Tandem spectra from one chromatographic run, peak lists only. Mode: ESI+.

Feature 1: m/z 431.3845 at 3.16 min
DOMINANT (20-100%): 195.037,237.082,373.241,431.390
INTERMEDIATE (5-20%): 116.968,134.979,244.189,312.299
MINOR (0-5%): 228.200,311.303

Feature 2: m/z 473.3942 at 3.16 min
DOMINANT (20-100%): 88.076,195.037,279.094,473.397
INTERMEDIATE (5-20%): 116.969,201.047,237.086,279.114,279.152,340.286,413.227,438.332,456.328
MINOR (0-5%): 385.166

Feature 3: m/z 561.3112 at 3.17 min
DOMINANT (20-100%): 217.018,561.307
INTERMEDIATE (5-20%): 367.278

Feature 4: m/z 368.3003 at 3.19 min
DOMINANT (20-100%): 309.277
MINOR (0-5%): 149.026

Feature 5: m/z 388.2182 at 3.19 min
DOMINANT (20-100%): 388.218
INTERMEDIATE (5-20%): 326.338,371.225,371.316
MINOR (0-5%): 59.062,89.060,91.054,129.057,133.088,136.110,296.335,328.226,371.238,386.198

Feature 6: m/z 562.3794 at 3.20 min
DOMINANT (20-100%): 562.376
INTERMEDIATE (5-20%): 122.071,149.082,217.017,218.024,517.352,545.353
MINOR (0-5%): 115.022,235.106,263.095,368.279,502.277,545.383,560.576

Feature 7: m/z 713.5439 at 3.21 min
DOMINANT (20-100%): 367.282,368.285,369.288,379.258
INTERMEDIATE (5-20%): 653.544,671.564

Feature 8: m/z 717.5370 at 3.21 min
DOMINANT (20-100%): 373.241,657.513,717.533
MINOR (0-5%): 391.252,433.264

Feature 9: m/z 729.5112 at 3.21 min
DOMINANT (20-100%): 609.499,669.523,729.507
INTERMEDIATE (5-20%): 323.228,324.229,325.234,395.232,444.267,608.506,668.521,696.512
MINOR (0-5%): 445.266,669.455,669.572

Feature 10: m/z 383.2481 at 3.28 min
DOMINANT (20-100%): 323.226,341.236
INTERMEDIATE (5-20%): 383.250

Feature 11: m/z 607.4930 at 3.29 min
DOMINANT (20-100%): 323.226,341.240,607.498

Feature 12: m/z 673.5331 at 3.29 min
DOMINANT (20-100%): 329.242,673.535
INTERMEDIATE (5-20%): 367.282,389.264

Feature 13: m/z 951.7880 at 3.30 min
DOMINANT (20-100%): 667.518,951.788
INTERMEDIATE (5-20%): 323.226,607.495,891.767

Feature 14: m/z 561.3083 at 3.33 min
DOMINANT (20-100%): 217.017,561.307
INTERMEDIATE (5-20%): 367.282

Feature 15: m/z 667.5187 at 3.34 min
DOMINANT (20-100%): 309.213,323.226,607.496,667.516
INTERMEDIATE (5-20%): 341.238,356.267,383.251,563.263
MINOR (0-5%): 195.037,322.212,327.222,355.270,357.264,401.263

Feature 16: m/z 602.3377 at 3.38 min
DOMINANT (20-100%): 195.036,217.017,221.176,250.178,266.173,408.308,543.273,602.336
INTERMEDIATE (5-20%): 232.982,362.298,464.290,542.198,542.313,544.265

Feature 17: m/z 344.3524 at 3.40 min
DOMINANT (20-100%): 327.078,344.352
INTERMEDIATE (5-20%): 326.344,327.205
MINOR (0-5%): 152.060,153.070,168.059,215.027,233.034,251.051

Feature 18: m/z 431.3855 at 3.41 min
DOMINANT (20-100%): 116.967,195.035,237.083,371.233
INTERMEDIATE (5-20%): 244.196,312.303,349.240,413.351
MINOR (0-5%): 163.147

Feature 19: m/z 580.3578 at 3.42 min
DOMINANT (20-100%): 195.036,489.239,580.357
INTERMEDIATE (5-20%): 116.968,253.124,350.242,386.229,415.167,433.180,439.338,441.244,471.227,522.345,563.311

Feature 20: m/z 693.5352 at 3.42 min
DOMINANT (20-100%): 349.241,367.251,633.508,693.528
INTERMEDIATE (5-20%): 184.076,195.033,309.200,349.326,367.279,409.268,578.512,633.551
MINOR (0-5%): 309.222

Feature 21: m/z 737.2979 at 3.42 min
DOMINANT (20-100%): 427.011,737.298
INTERMEDIATE (5-20%): 324.909,445.023

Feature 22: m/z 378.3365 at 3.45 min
DOMINANT (20-100%): 279.093,378.335
INTERMEDIATE (5-20%): 100.112,184.146,201.042,256.969,284.968,297.000,298.985,361.323
MINOR (0-5%): 257.963,343.257

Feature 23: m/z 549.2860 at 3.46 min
DOMINANT (20-100%): 217.020,238.999,355.259,489.269,549.285
INTERMEDIATE (5-20%): 195.033,349.243,431.251,447.212
MINOR (0-5%): 489.235

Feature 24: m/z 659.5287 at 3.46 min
DOMINANT (20-100%): 349.242,659.527
INTERMEDIATE (5-20%): 367.252

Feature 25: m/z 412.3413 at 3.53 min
DOMINANT (20-100%): 100.113,217.018,218.022
INTERMEDIATE (5-20%): 149.024,232.981,293.001,352.039,352.252,353.225,371.185,395.302
MINOR (0-5%): 59.062,292.019,311.015

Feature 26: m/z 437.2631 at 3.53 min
DOMINANT (20-100%): 59.062,243.093,256.962,336.187,355.258,437.260
INTERMEDIATE (5-20%): 184.069,294.192,316.999,338.305,377.208,377.307,399.247
MINOR (0-5%): 116.961

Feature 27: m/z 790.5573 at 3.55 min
DOMINANT (20-100%): 790.554
INTERMEDIATE (5-20%): 184.074,772.542
MINOR (0-5%): 441.987,613.492,631.491,631.532,649.492,670.511,731.512,731.550,754.482,754.513,754.543

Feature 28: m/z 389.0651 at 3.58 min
DOMINANT (20-100%): 116.968,195.036,371.053
INTERMEDIATE (5-20%): 149.023,389.066
MINOR (0-5%): 134.978

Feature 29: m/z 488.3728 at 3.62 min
DOMINANT (20-100%): 100.113,488.366
INTERMEDIATE (5-20%): 195.038,313.275,367.337,389.065,453.374,471.358
MINOR (0-5%): 311.177,389.271,399.266,408.276,453.331,470.422

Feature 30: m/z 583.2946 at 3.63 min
DOMINANT (20-100%): 195.035,371.053,389.065
INTERMEDIATE (5-20%): 116.968,565.083,583.294

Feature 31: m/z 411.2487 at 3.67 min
DOMINANT (20-100%): 217.018,411.251

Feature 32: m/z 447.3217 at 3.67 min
DOMINANT (20-100%): 59.062,195.036,253.089,447.323
INTERMEDIATE (5-20%): 116.968,371.054,387.257,389.067

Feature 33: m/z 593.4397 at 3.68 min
DOMINANT (20-100%): 195.035,217.018,399.241,399.256,533.249,584.928
INTERMEDIATE (5-20%): 89.060,301.145,337.162,375.258,399.312,411.057,533.285,551.253

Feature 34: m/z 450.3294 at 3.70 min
DOMINANT (20-100%): 195.036,256.300
INTERMEDIATE (5-20%): 116.968,390.233,450.329
MINOR (0-5%): 134.979

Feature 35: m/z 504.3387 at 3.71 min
DOMINANT (20-100%): 195.036
INTERMEDIATE (5-20%): 116.968,504.343

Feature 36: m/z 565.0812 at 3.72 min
DOMINANT (20-100%): 195.036,371.054
INTERMEDIATE (5-20%): 329.009,353.043,565.083
MINOR (0-5%): 310.996

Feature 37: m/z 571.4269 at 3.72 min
DOMINANT (20-100%): 195.036,571.435
INTERMEDIATE (5-20%): 116.968,562.914

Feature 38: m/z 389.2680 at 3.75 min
DOMINANT (20-100%): 116.968,195.036,371.055
INTERMEDIATE (5-20%): 149.023

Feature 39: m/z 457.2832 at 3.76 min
DOMINANT (20-100%): 323.227,401.225,457.279
INTERMEDIATE (5-20%): 232.983,314.986,337.241,341.231,345.162,396.987,397.268
MINOR (0-5%): 341.260,345.179,355.255,399.249

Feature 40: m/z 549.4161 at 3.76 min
DOMINANT (20-100%): 355.379,454.354,540.903,549.411
INTERMEDIATE (5-20%): 177.111,195.036,217.015,341.331,375.247,406.246,423.337,429.261,531.378
MINOR (0-5%): 59.062

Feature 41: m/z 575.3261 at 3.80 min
DOMINANT (20-100%): 217.018,575.322
INTERMEDIATE (5-20%): 381.296

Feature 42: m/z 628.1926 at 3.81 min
DOMINANT (20-100%): 223.064,281.049,341.015,355.068,371.101,445.120,628.193
INTERMEDIATE (5-20%): 207.035,267.000,297.081,415.260,429.089,569.290,593.151

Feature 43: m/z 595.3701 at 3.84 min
DOMINANT (20-100%): 195.035,401.193
INTERMEDIATE (5-20%): 116.967,595.367

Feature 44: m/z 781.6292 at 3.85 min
DOMINANT (20-100%): 381.298
INTERMEDIATE (5-20%): 781.629
MINOR (0-5%): 721.548

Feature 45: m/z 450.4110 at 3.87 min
DOMINANT (20-100%): 195.035,256.298,347.315,390.240,433.390,450.415
INTERMEDIATE (5-20%): 59.062,89.059,116.969,133.091,151.095,197.227,341.060,415.388

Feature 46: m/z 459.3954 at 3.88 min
DOMINANT (20-100%): 59.062,424.361,459.391
INTERMEDIATE (5-20%): 133.099,216.183,338.967,349.255,371.180,401.336,442.377
MINOR (0-5%): 116.970,195.036,274.224,442.245

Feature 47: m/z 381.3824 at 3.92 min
DOMINANT (20-100%): 260.956,321.212,339.212,381.386
INTERMEDIATE (5-20%): 89.059,195.038,216.936,219.886,239.002,303.980,321.010,336.331
MINOR (0-5%): 133.914,319.294

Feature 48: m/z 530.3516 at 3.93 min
DOMINANT (20-100%): 195.036
INTERMEDIATE (5-20%): 116.968,530.357

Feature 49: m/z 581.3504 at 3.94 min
DOMINANT (20-100%): 59.061,195.038,369.057,371.055,521.252,581.348
INTERMEDIATE (5-20%): 195.046,312.345,440.371,521.321,539.263
MINOR (0-5%): 494.354

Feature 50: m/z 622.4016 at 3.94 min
DOMINANT (20-100%): 100.112,184.074
INTERMEDIATE (5-20%): 428.020,539.272,620.435

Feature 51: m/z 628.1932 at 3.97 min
DOMINANT (20-100%): 223.063,266.999,281.051,355.070,371.102,445.120,628.194
INTERMEDIATE (5-20%): 207.032,297.083,341.018,429.090,593.158,611.169

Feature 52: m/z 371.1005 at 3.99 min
DOMINANT (20-100%): 116.967,195.036,329.009,355.073
INTERMEDIATE (5-20%): 59.064,134.980,267.003,268.260,268.956,281.055,285.013,310.994,353.046,371.100

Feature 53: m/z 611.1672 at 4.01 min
DOMINANT (20-100%): 195.036,241.077,355.070,356.065,371.093,417.150,417.206,417.326,417.386,552.207,567.232
INTERMEDIATE (5-20%): 100.112,416.218,417.336

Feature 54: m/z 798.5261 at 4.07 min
DOMINANT (20-100%): 149.024,391.284
INTERMEDIATE (5-20%): 167.034,261.148,279.159

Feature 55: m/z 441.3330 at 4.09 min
DOMINANT (20-100%): 441.332
INTERMEDIATE (5-20%): 321.209,383.303
MINOR (0-5%): 134.998,217.015,304.284,304.300,339.219,380.947,381.236,383.316,424.320

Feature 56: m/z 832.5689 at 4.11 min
DOMINANT (20-100%): 832.567
INTERMEDIATE (5-20%): 184.072,814.551
MINOR (0-5%): 341.307,413.266,414.271,441.341,442.339,478.328,496.338,673.496,691.516,796.510,796.555

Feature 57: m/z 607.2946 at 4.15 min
DOMINANT (20-100%): 217.017,413.266,607.298
INTERMEDIATE (5-20%): 301.142

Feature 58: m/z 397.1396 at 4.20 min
DOMINANT (20-100%): 149.023,150.026,155.031,173.043,285.168,380.216
INTERMEDIATE (5-20%): 216.950,250.080,256.967,262.153,277.024,303.177,338.314,379.335

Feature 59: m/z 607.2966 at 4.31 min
DOMINANT (20-100%): 217.017,413.266,607.294

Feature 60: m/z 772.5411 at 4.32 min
DOMINANT (20-100%): 772.544
INTERMEDIATE (5-20%): 184.073,631.492,754.533
MINOR (0-5%): 613.482

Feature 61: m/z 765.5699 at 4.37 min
DOMINANT (20-100%): 427.012,765.572
INTERMEDIATE (5-20%): 184.073
MINOR (0-5%): 324.907,427.288,445.024,571.301,688.490,747.485,747.562

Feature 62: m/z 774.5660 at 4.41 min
DOMINANT (20-100%): 756.550,774.559
INTERMEDIATE (5-20%): 184.073
MINOR (0-5%): 615.499,633.503

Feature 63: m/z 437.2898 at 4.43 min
DOMINANT (20-100%): 377.272
INTERMEDIATE (5-20%): 59.063,149.023,256.963,338.344,395.284
MINOR (0-5%): 314.987,392.286

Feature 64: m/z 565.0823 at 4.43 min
DOMINANT (20-100%): 195.036,371.055
INTERMEDIATE (5-20%): 310.997,329.008

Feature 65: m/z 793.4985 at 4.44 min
DOMINANT (20-100%): 184.072,195.034,311.261,385.266,634.494,734.453,734.501,775.508,775.553,776.501
INTERMEDIATE (5-20%): 385.297,694.486,735.533,735.587

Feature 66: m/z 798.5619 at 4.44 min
DOMINANT (20-100%): 798.556
INTERMEDIATE (5-20%): 184.073,639.497,780.540
MINOR (0-5%): 299.256,339.290,385.272,391.285,657.508,680.437,738.583,739.470,762.501

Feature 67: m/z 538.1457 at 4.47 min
DOMINANT (20-100%): 207.032,223.064,281.050,299.060,366.384,397.367,520.380,521.125,538.141
INTERMEDIATE (5-20%): 297.082,415.049,503.102,520.353,521.164

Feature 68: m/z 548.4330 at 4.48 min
DOMINANT (20-100%): 100.112,312.361,354.409,548.439
INTERMEDIATE (5-20%): 195.034,195.052,443.346,491.345
MINOR (0-5%): 133.084,196.033,237.091,354.351,488.020

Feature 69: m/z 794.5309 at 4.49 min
DOMINANT (20-100%): 794.525
INTERMEDIATE (5-20%): 611.465,735.450
MINOR (0-5%): 184.073,311.267,386.274,600.446,635.480,653.481,751.459,776.468,776.533,791.992

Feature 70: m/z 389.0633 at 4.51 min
DOMINANT (20-100%): 116.968,195.036
INTERMEDIATE (5-20%): 371.055,389.065
MINOR (0-5%): 134.979

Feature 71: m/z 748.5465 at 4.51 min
DOMINANT (20-100%): 184.073,748.543
INTERMEDIATE (5-20%): 217.018,411.046,730.537
MINOR (0-5%): 185.077,325.276,589.480

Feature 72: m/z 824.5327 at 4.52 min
DOMINANT (20-100%): 184.073,547.470,665.514,806.561
INTERMEDIATE (5-20%): 427.013,683.512,764.347,765.460,788.515,806.507,807.519
MINOR (0-5%): 487.043,641.473,807.482

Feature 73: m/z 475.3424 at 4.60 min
DOMINANT (20-100%): 363.169,457.331,458.315,475.348
INTERMEDIATE (5-20%): 119.051,193.080,193.104,251.042,307.106,335.273,347.224,363.192,415.292,429.184

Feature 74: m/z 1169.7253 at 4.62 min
DOMINANT (20-100%): 536.505,698.554,1151.698,1169.717
INTERMEDIATE (5-20%): 264.267,518.485,554.518,716.559,860.607,878.611,1151.747,1165.933
MINOR (0-5%): 292.100,832.631

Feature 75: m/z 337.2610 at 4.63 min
DOMINANT (20-100%): 195.036,216.948,277.028,279.099
INTERMEDIATE (5-20%): 59.062,95.086,116.967,174.936,201.048,238.090,245.226,303.306
MINOR (0-5%): 123.122

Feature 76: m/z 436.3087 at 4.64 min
DOMINANT (20-100%): 376.288,436.309
INTERMEDIATE (5-20%): 149.023,374.270,391.283,394.302,419.312
MINOR (0-5%): 419.345

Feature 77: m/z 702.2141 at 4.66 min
DOMINANT (20-100%): 341.018,355.070,371.100,429.087,445.120,702.213
INTERMEDIATE (5-20%): 223.063,267.001,281.051,297.085,667.167
MINOR (0-5%): 207.033,315.097,667.188

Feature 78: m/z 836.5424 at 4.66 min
DOMINANT (20-100%): 337.274,385.274,819.514,836.537
INTERMEDIATE (5-20%): 801.506

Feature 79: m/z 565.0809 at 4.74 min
DOMINANT (20-100%): 195.036,371.054
INTERMEDIATE (5-20%): 329.007,565.083
MINOR (0-5%): 311.003

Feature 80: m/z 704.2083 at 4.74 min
DOMINANT (20-100%): 355.072,357.069,373.101,431.086,447.120,704.215
INTERMEDIATE (5-20%): 341.019,343.015,356.072,371.100,429.085,445.122,446.115,669.178

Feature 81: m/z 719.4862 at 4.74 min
DOMINANT (20-100%): 184.074,547.471,719.488
INTERMEDIATE (5-20%): 465.340,465.360,578.491
MINOR (0-5%): 195.036,382.300,701.556,702.449

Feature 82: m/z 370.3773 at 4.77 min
DOMINANT (20-100%): 59.063
INTERMEDIATE (5-20%): 312.329
MINOR (0-5%): 352.350

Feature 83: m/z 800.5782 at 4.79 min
DOMINANT (20-100%): 184.072,641.512,782.555
INTERMEDIATE (5-20%): 339.289,659.523,764.518
MINOR (0-5%): 341.303

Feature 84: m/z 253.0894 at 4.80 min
DOMINANT (20-100%): 59.063,116.968,195.036
INTERMEDIATE (5-20%): 134.979,253.090

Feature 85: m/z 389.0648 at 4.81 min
DOMINANT (20-100%): 116.968,195.036
INTERMEDIATE (5-20%): 371.055,389.064
MINOR (0-5%): 134.979

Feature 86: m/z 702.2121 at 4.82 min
DOMINANT (20-100%): 223.063,266.999,281.052,341.018,355.070,371.101,429.089,445.120,667.171,702.213
INTERMEDIATE (5-20%): 207.032,297.082,519.140
MINOR (0-5%): 315.093

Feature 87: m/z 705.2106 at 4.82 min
DOMINANT (20-100%): 357.067,432.087,448.118,705.213
INTERMEDIATE (5-20%): 355.067,356.070,358.069,372.099,373.100,374.101,430.089,431.088,447.120,670.178

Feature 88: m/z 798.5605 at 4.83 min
DOMINANT (20-100%): 798.558
INTERMEDIATE (5-20%): 184.074,639.494,657.504,780.535
MINOR (0-5%): 339.289,437.327,477.357,544.338,615.490,621.482,680.427,739.487,762.506

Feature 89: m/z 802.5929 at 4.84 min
DOMINANT (20-100%): 784.579,802.588
INTERMEDIATE (5-20%): 184.073,643.527
MINOR (0-5%): 661.482,661.531,759.450,766.535

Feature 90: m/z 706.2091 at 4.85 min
DOMINANT (20-100%): 357.068,373.095,706.211
INTERMEDIATE (5-20%): 283.047,343.016,358.069,359.070,374.101,431.084,433.085,447.119,448.121,449.118,671.177

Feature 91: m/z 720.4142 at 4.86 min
DOMINANT (20-100%): 184.073,720.413
INTERMEDIATE (5-20%): 100.112,621.303
MINOR (0-5%): 185.077,284.327,464.346,548.498,561.485,702.554,703.475

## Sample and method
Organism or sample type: Homo sapiens
Strain: HepG2
Method: positive mode QTOF
Material: cultured liver cells
Dataset: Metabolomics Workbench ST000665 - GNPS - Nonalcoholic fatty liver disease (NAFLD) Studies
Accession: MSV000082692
